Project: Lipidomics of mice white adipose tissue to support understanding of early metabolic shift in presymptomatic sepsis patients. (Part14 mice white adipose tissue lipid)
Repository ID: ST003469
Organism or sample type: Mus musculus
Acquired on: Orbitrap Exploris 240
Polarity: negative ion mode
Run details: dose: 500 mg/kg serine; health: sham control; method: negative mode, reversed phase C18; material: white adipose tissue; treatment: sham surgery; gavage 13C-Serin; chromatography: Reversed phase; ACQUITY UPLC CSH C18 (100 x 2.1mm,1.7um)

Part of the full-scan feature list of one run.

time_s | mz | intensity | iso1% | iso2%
795 | 874.512 | 1.3e6 | 59 | -
795 | 885.641 | 9.4e5 | - | -
795 | 802.512 | 5.6e5 | 56 | -
795 | 1490.114 | 5.3e5 | 108 | -
795 | 954.123 | 4.9e5 | - | -
795 | 829.529 | 4.3e5 | 51 | -
795 | 889.479 | 3.5e5 | - | -
795 | 949.525 | 2.5e5 | - | -
795 | 858.537 | 2.4e5 | - | -
796 | 1079.189 | 1.3e6 | - | -
796 | 1010.486 | 2.8e5 | - | -
796 | 842.589 | 2.7e5 | - | -
796 | 870.501 | 2.4e5 | - | -
796 | 1222.186 | 6.6e5 | 100 | -
796 | 997.075 | 3.1e5 | - | -
796 | 707.527 | 3.0e5 | - | -
796 | 1003.469 | 2.9e5 | - | -
797 | 770.570 | 9.5e5 | 46 | -
797 | 778.356 | 7.6e5 | 48 | 86
797 | 788.385 | 3.6e5 | - | -
797 | 1225.180 | 3.1e5 | - | -
797 | 790.383 | 2.8e5 | - | -
797 | 995.075 | 2.7e5 | 92 | -
797 | 782.352 | 2.7e5 | - | -
797 | 764.559 | 2.1e5 | - | -
797 | 1203.127 | 2.0e5 | - | -
798 | 843.661 | 9.3e5 | 58 | 19
798 | 708.614 | 5.1e5 | 48 | -
798 | 778.574 | 3.6e5 | - | -
798 | 207.837 | 3.0e5 | - | -
798 | 1325.306 | 2.5e5 | 58 | -
798 | 680.583 | 2.5e5 | - | -
798 | 698.585 | 2.5e5 | - | -
798 | 725.605 | 1.8e5 | - | -
799 | 692.583 | 7.5e5 | 57 | 14
799 | 949.163 | 7.0e5 | 86 | 91
799 | 1221.186 | 5.1e5 | - | -
799 | 820.584 | 4.6e5 | 75 | -
799 | 911.649 | 2.5e5 | - | -
799 | 1368.188 | 2.4e5 | 70 | -
799 | 1146.095 | 2.3e5 | - | -
799 | 1317.273 | 2.2e5 | 102 | -
799 | 709.573 | 2.1e5 | - | -
799 | 371.900 | 1.9e5 | - | -
799 | 852.656 | 1.1e6 | 51 | 15
799 | 880.141 | 7.1e5 | - | -
799 | 794.570 | 6.8e5 | 57 | -
799 | 682.555 | 5.8e5 | 32 | 32
799 | 491.359 | 4.0e5 | 46 | -
799 | 1041.204 | 3.7e5 | 59 | 63
799 | 421.226 | 3.2e5 | - | -
799 | 760.571 | 3.0e5 | - | -
799 | 1039.214 | 2.9e5 | 94 | -
799 | 790.596 | 2.9e5 | 55 | -
799 | 372.901 | 2.0e5 | - | -
799 | 512.166 | 1.9e5 | - | -
799 | 920.642 | 1.9e5 | 68 | -
799 | 1205.279 | 1.9e5 | - | -
800 | 784.346 | 1.1e6 | 50 | 103
800 | 794.375 | 6.1e5 | 66 | 78
800 | 817.646 | 5.3e5 | 67 | 24
800 | 494.106 | 4.6e5 | 28 | -
800 | 221.025 | 4.5e5 | - | -
800 | 713.517 | 4.4e5 | 37 | -
800 | 785.478 | 4.1e5 | 41 | -
800 | 857.675 | 3.6e5 | 66 | -
800 | 842.629 | 2.9e5 | - | -
800 | 766.585 | 2.2e5 | - | -
800 | 1131.133 | 1.9e5 | - | -
800 | 504.135 | 1.8e5 | - | -
801 | 492.109 | 3.8e5 | 30 | -
801 | 502.137 | 3.2e5 | - | -
801 | 378.918 | 2.7e5 | - | -
801 | 288.936 | 2.3e5 | - | -
801 | 659.480 | 2.1e5 | - | -
801 | 310.931 | 3.6e5 | - | -
801 | 493.242 | 3.0e5 | - | -
801 | 440.888 | 2.0e5 | - | -
801 | 299.002 | 2.0e5 | - | -
802 | 248.960 | 5.5e5 | - | -
802 | 219.845 | 4.1e5 | - | -
802 | 760.345 | 3.0e5 | - | -
802 | 205.840 | 2.9e5 | - | -
802 | 210.950 | 2.8e5 | - | -
802 | 762.343 | 2.3e5 | - | -
802 | 261.892 | 2.0e5 | - | -
803 | 616.224 | 2.0e5 | - | -
803 | 1235.142 | 4.2e5 | - | -
803 | 906.633 | 3.0e5 | 57 | -
803 | 896.638 | 2.9e5 | - | -
803 | 817.157 | 2.4e5 | - | -
803 | 818.158 | 2.1e5 | - | -
804 | 677.544 | 6.4e5 | 40 | -
804 | 1090.155 | 5.7e5 | 73 | 40
804 | 1291.170 | 5.4e5 | 84 | 57
804 | 1151.187 | 5.0e5 | - | -
804 | 816.612 | 4.4e5 | - | -
804 | 914.609 | 2.7e5 | - | -
804 | 1093.151 | 2.6e5 | - | -
804 | 1182.194 | 1.9e5 | 89 | -
805 | 609.557 | 9.8e5 | 48 | -
805 | 1289.172 | 6.0e5 | - | -
805 | 1154.187 | 4.7e5 | - | -
805 | 599.528 | 3.7e5 | - | -
805 | 626.547 | 3.4e5 | 38 | -
805 | 1156.184 | 2.4e5 | - | -
805 | 1229.205 | 1.4e6 | 108 | 106
805 | 1009.645 | 5.8e5 | 52 | 29
805 | 1061.138 | 4.8e5 | 102 | -
805 | 1224.184 | 4.4e5 | - | -
805 | 1003.626 | 4.0e5 | 67 | -
805 | 1075.164 | 3.0e5 | - | -
805 | 1071.614 | 2.9e5 | 76 | -
805 | 201.071 | 2.8e5 | - | -
805 | 931.627 | 2.8e5 | 84 | -
805 | 890.659 | 2.7e5 | - | -
805 | 1217.132 | 2.4e5 | 63 | -
805 | 1132.135 | 2.3e5 | 92 | 64
805 | 1170.083 | 2.3e5 | 80 | 87
805 | 981.117 | 2.3e5 | - | -
805 | 958.643 | 2.1e5 | - | -
805 | 613.560 | 2.0e5 | - | -
806 | 726.625 | 9.3e5 | 44 | -
806 | 1063.137 | 6.7e5 | 85 | 57
806 | 953.125 | 5.3e5 | 91 | 92
806 | 863.642 | 5.2e5 | 73 | 59
806 | 1221.186 | 4.6e5 | - | -
806 | 1147.094 | 2.9e5 | - | -
806 | 938.609 | 2.8e5 | - | -
806 | 792.612 | 2.6e5 | - | -
807 | 846.563 | 5.6e5 | - | -
807 | 1290.171 | 5.5e5 | - | -
807 | 716.596 | 4.5e5 | 50 | 78
807 | 794.613 | 3.5e5 | - | -
807 | 915.643 | 2.9e5 | - | -
807 | 752.640 | 2.4e5 | - | -
807 | 847.659 | 1.5e6 | 61 | 17
807 | 743.139 | 9.4e5 | 55 | 49
807 | 802.576 | 8.1e5 | 47 | -
807 | 1021.220 | 6.6e5 | - | -
807 | 1181.190 | 4.3e5 | - | -
807 | 819.158 | 2.5e5 | - | -
807 | 256.955 | 2.4e5 | - | -
807 | 1251.287 | 2.1e5 | - | -
807 | 1317.277 | 1.9e5 | 84 | -
808 | 788.359 | 2.5e5 | - | -
809 | 786.361 | 2.5e5 | - | -
809 | 616.224 | 2.1e5 | - | -
809 | 696.342 | 2.4e5 | - | -
809 | 776.602 | 2.4e5 | - | -
810 | 692.339 | 1.4e6 | 34 | 35
810 | 890.639 | 1.1e6 | 52 | -
810 | 684.314 | 1.1e6 | 35 | 84
810 | 682.595 | 1.0e6 | 48 | -
810 | 688.309 | 3.5e5 | - | -
810 | 613.485 | 3.2e5 | - | -
810 | 225.897 | 2.6e5 | - | -
810 | 673.572 | 2.4e5 | - | -
810 | 725.606 | 2.1e5 | - | -
811 | 1031.188 | 1.1e6 | 55 | 52
811 | 1102.088 | 8.6e5 | 52 | -
811 | 1153.189 | 8.0e5 | - | -
811 | 818.627 | 7.8e5 | 51 | -
811 | 708.614 | 7.3e5 | 52 | -
811 | 1110.116 | 7.2e5 | 103 | 85
811 | 921.150 | 5.6e5 | - | -
811 | 1101.098 | 5.5e5 | - | -
811 | 1152.189 | 5.4e5 | - | -
811 | 1097.202 | 4.9e5 | - | -
811 | 1100.091 | 4.8e5 | - | -
811 | 1024.178 | 4.4e5 | - | -
811 | 1037.194 | 4.3e5 | 89 | 86
811 | 1092.058 | 4.1e5 | 91 | -
811 | 896.154 | 1.1e6 | - | -
811 | 899.685 | 3.5e5 | - | -
811 | 967.322 | 3.2e5 | - | -
811 | 1041.196 | 2.7e5 | - | -
811 | 1213.157 | 2.4e5 | 86 | 60
812 | 796.589 | 4.4e5 | 70 | -
812 | 1009.131 | 2.8e5 | 101 | -
812 | 215.868 | 2.3e5 | - | -
812 | 249.978 | 8.5e5 | - | -
812 | 702.544 | 7.9e5 | 50 | -
812 | 696.615 | 3.9e5 | - | -
812 | 1086.213 | 2.3e5 | - | -
813 | 941.205 | 1.2e6 | 64 | 88
813 | 833.188 | 1.1e6 | 75 | 62
813 | 1266.229 | 7.8e5 | 101 | 64
813 | 235.926 | 7.0e5 | - | -
813 | 248.960 | 6.6e5 | - | -
813 | 1265.230 | 5.8e5 | - | -
813 | 738.624 | 4.8e5 | 44 | -
813 | 772.372 | 4.7e5 | - | -
813 | 461.116 | 4.7e5 | - | -
813 | 521.083 | 4.3e5 | - | -
813 | 639.501 | 3.9e5 | - | -
813 | 1090.125 | 3.8e5 | - | -
813 | 761.479 | 3.6e5 | - | -
813 | 239.949 | 2.8e5 | - | -
813 | 288.936 | 2.7e5 | - | -
813 | 462.116 | 2.6e5 | - | -
813 | 712.608 | 2.5e5 | - | -
813 | 1239.165 | 2.3e5 | - | -
814 | 745.137 | 1.5e6 | 57 | -
814 | 760.346 | 1.4e6 | 48 | 95
814 | 710.330 | 1.3e6 | 49 | 101
814 | 722.555 | 1.1e6 | 40 | -
814 | 634.577 | 9.1e5 | 37 | -
814 | 770.375 | 7.5e5 | - | -
814 | 761.440 | 7.4e5 | - | -
814 | 720.359 | 6.7e5 | 50 | -
814 | 759.442 | 6.7e5 | 51 | -
814 | 752.640 | 6.1e5 | - | -
814 | 779.500 | 5.3e5 | 57 | -
814 | 1278.101 | 4.8e5 | 77 | 78
814 | 492.108 | 4.6e5 | - | -
814 | 221.842 | 4.6e5 | - | -
814 | 689.517 | 4.3e5 | - | -
814 | 714.325 | 4.0e5 | - | -
814 | 378.918 | 4.0e5 | - | -
814 | 608.562 | 3.8e5 | - | -
814 | 494.106 | 3.7e5 | - | -
814 | 742.611 | 3.4e5 | - | -
814 | 639.128 | 3.2e5 | - | -
814 | 1025.244 | 3.2e5 | 92 | 95
814 | 711.463 | 3.0e5 | - | -
814 | 371.066 | 2.9e5 | - | -
814 | 743.456 | 2.8e5 | - | -
814 | 1429.116 | 2.5e5 | - | -
814 | 239.903 | 2.0e5 | - | -
814 | 1205.282 | 2.0e5 | - | -
814 | 769.471 | 8.0e5 | - | -
814 | 780.591 | 5.1e5 | 65 | -
814 | 205.840 | 3.7e5 | - | -
814 | 421.226 | 3.6e5 | - | -
814 | 771.470 | 3.5e5 | - | -
814 | 743.615 | 3.2e5 | - | -
814 | 231.932 | 2.1e5 | - | -
815 | 1122.141 | 1.5e6 | 64 | -
815 | 1118.143 | 1.5e6 | - | -
815 | 1132.175 | 1.0e6 | - | -
815 | 1138.202 | 9.1e5 | 97 | 88
815 | 949.164 | 6.9e5 | 95 | -
815 | 325.184 | 5.8e5 | - | -
815 | 1040.215 | 3.4e5 | - | -
815 | 440.888 | 3.0e5 | - | -
815 | 226.966 | 2.4e5 | - | -
816 | 796.546 | 1.3e6 | 57 | -
816 | 1082.185 | 1.2e6 | 59 | -
816 | 1110.115 | 6.5e5 | - | -
816 | 758.569 | 6.5e5 | 63 | -
816 | 897.153 | 6.1e5 | - | -
816 | 1071.165 | 6.1e5 | 94 | 94
816 | 922.151 | 5.7e5 | 75 | -
816 | 864.533 | 5.4e5 | - | -
816 | 1327.192 | 3.4e5 | - | -
816 | 1224.184 | 2.9e5 | - | -
816 | 343.994 | 2.5e5 | - | -
816 | 1221.181 | 3.9e5 | - | -
817 | 203.074 | 7.2e5 | - | -
817 | 1314.159 | 5.8e5 | - | -
817 | 1286.282 | 3.8e5 | - | -
817 | 804.586 | 3.6e5 | - | -
817 | 1301.167 | 3.5e5 | 99 | -
817 | 567.088 | 2.8e5 | - | -
818 | 298.047 | 1.2e6 | - | -
818 | 1199.288 | 1.2e6 | - | -
818 | 1276.207 | 1.1e6 | 43 | -
818 | 877.214 | 7.2e5 | - | -
818 | 299.044 | 6.0e5 | - | -
818 | 987.632 | 5.5e5 | - | -
818 | 1287.278 | 5.4e5 | - | -
818 | 1289.267 | 5.3e5 | - | -
818 | 709.615 | 5.3e5 | - | -
818 | 227.494 | 3.2e5 | - | -
818 | 878.215 | 8.6e5 | 66 | -
818 | 847.646 | 6.4e5 | 62 | 65
818 | 1324.188 | 4.2e5 | 110 | -
818 | 1322.187 | 3.7e5 | - | -
818 | 1300.169 | 2.1e5 | - | -
819 | 1180.180 | 9.2e5 | 48 | 18
819 | 1055.620 | 5.1e5 | - | -
819 | 1061.637 | 3.0e5 | - | -
819 | 859.205 | 2.1e5 | - | -
820 | 660.593 | 1.2e6 | 54 | -
820 | 993.649 | 8.3e5 | - | -
820 | 875.684 | 5.0e5 | 83 | -
820 | 595.121 | 4.4e5 | - | -
820 | 1098.201 | 9.1e5 | 106 | 103
820 | 899.646 | 8.7e5 | 66 | 19
820 | 1097.201 | 7.2e5 | - | -
820 | 1019.222 | 7.1e5 | 82 | 72
820 | 861.182 | 7.1e5 | 58 | 51
820 | 872.682 | 6.2e5 | - | -
820 | 805.515 | 6.0e5 | 38 | -
820 | 1154.191 | 3.1e5 | - | -
820 | 890.197 | 2.7e5 | - | -
820 | 941.204 | 2.4e5 | - | -
821 | 723.589 | 1.3e6 | 37 | -
821 | 1229.210 | 1.1e6 | 88 | 99
821 | 1030.158 | 1.0e6 | 64 | -
821 | 698.569 | 9.8e5 | 49 | -
821 | 1010.131 | 3.6e5 | - | -
821 | 795.486 | 3.3e5 | 50 | -
821 | 961.617 | 2.8e5 | - | -
821 | 891.195 | 2.5e5 | - | -
822 | 754.575 | 7.6e5 | 53 | -
822 | 657.513 | 2.7e5 | - | -
822 | 794.613 | 1.9e5 | - | -
822 | 870.667 | 6.8e5 | 55 | -
822 | 726.626 | 6.3e5 | 34 | -
822 | 1227.225 | 5.9e5 | 108 | -
822 | 738.370 | 3.9e5 | - | -
822 | 728.340 | 3.7e5 | 50 | 103
822 | 729.473 | 3.2e5 | - | -
822 | 1326.194 | 3.1e5 | 103 | 92
822 | 748.609 | 3.0e5 | 61 | -
822 | 716.597 | 3.0e5 | - | -
822 | 740.367 | 2.9e5 | - | -
823 | 491.359 | 3.1e5 | 45 | -
823 | 870.621 | 2.6e5 | 70 | -
823 | 493.242 | 2.0e5 | - | -
823 | 738.580 | 1.8e5 | - | -
823 | 1277.101 | 1.4e6 | 116 | -
823 | 834.622 | 9.9e5 | 50 | 33
823 | 912.639 | 6.0e5 | 56 | -
823 | 928.623 | 2.6e5 | 63 | -
823 | 897.563 | 1.9e5 | - | -
824 | 860.638 | 1.5e6 | 60 | 23
824 | 887.687 | 9.1e5 | 67 | 20
824 | 732.615 | 3.2e5 | 47 | -
824 | 371.065 | 2.4e5 | - | -
825 | 210.950 | 2.6e5 | - | -
825 | 755.490 | 2.4e5 | - | -
825 | 683.528 | 2.4e5 | - | -
825 | 764.385 | 2.2e5 | - | -
825 | 1012.129 | 2.2e5 | 59 | -
825 | 844.606 | 9.6e5 | 49 | 29
825 | 1206.062 | 4.4e5 | 106 | 72
825 | 754.356 | 3.9e5 | 45 | 84
825 | 1009.130 | 3.8e5 | - | -
825 | 954.640 | 3.8e5 | 48 | -
825 | 1205.061 | 3.7e5 | - | -
825 | 1084.147 | 2.9e5 | - | -
825 | 1295.110 | 2.5e5 | - | -
825 | 1251.065 | 2.0e5 | 99 | -
826 | 1296.112 | 3.3e5 | 95 | 71
826 | 1076.115 | 3.0e5 | 80 | 70
826 | 936.668 | 2.5e5 | 82 | -
826 | 740.640 | 2.2e5 | - | -
827 | 968.227 | 7.0e5 | 80 | 73
827 | 1428.119 | 4.2e5 | 105 | -
827 | 1085.220 | 2.8e5 | 83 | 81
827 | 1323.307 | 1.9e5 | 125 | -
827 | 943.203 | 1.0e6 | 59 | 43
827 | 942.205 | 8.7e5 | - | -
827 | 941.204 | 8.5e5 | - | -
827 | 521.083 | 7.7e5 | 41 | 29
827 | 910.653 | 6.1e5 | 56 | -
827 | 1098.202 | 5.1e5 | - | -
827 | 1193.098 | 5.1e5 | 58 | 24
827 | 861.184 | 4.8e5 | 156 | -
827 | 1191.096 | 3.2e5 | 113 | -
827 | 1431.120 | 3.0e5 | 69 | -
827 | 875.685 | 2.3e5 | 61 | -
827 | 1026.248 | 2.3e5 | - | -
827 | 833.188 | 1.9e5 | 68 | -
828 | 1153.197 | 4.4e5 | 81 | 72
828 | 239.949 | 2.5e5 | - | -
828 | 790.401 | 2.4e5 | 57 | 77
828 | 781.506 | 2.1e5 | - | -
828 | 715.573 | 2.0e5 | - | -
828 | 421.226 | 2.0e5 | - | -
828 | 225.897 | 1.9e5 | - | -
829 | 780.372 | 5.3e5 | 51 | 92
829 | 879.123 | 3.0e5 | 56 | -
829 | 215.868 | 2.3e5 | - | -
829 | 784.367 | 2.2e5 | - | -
829 | 261.892 | 2.1e5 | - | -
829 | 1206.279 | 2.1e5 | - | -
829 | 949.163 | 1.4e6 | - | -
829 | 950.164 | 1.3e6 | 83 | 57
829 | 1009.706 | 6.2e5 | 90 | 35
829 | 877.126 | 3.8e5 | - | -
829 | 207.837 | 3.1e5 | - | -
829 | 1203.282 | 2.4e5 | 105 | -
829 | 870.667 | 2.1e5 | - | -
830 | 1040.214 | 9.5e5 | 90 | 57
830 | 1039.214 | 8.4e5 | - | -
830 | 682.600 | 7.4e5 | 50 | -
830 | 219.845 | 4.6e5 | - | -
830 | 697.614 | 4.2e5 | 23 | -
830 | 672.570 | 4.1e5 | 51 | 36
830 | 1323.106 | 3.1e5 | 116 | -
830 | 205.840 | 2.9e5 | - | -
831 | 700.601 | 1.0e6 | 44 | 30
831 | 664.589 | 4.9e5 | 56 | -
831 | 221.842 | 2.9e5 | - | -
831 | 871.667 | 2.8e5 | - | -
831 | 949.670 | 8.9e5 | 70 | 28
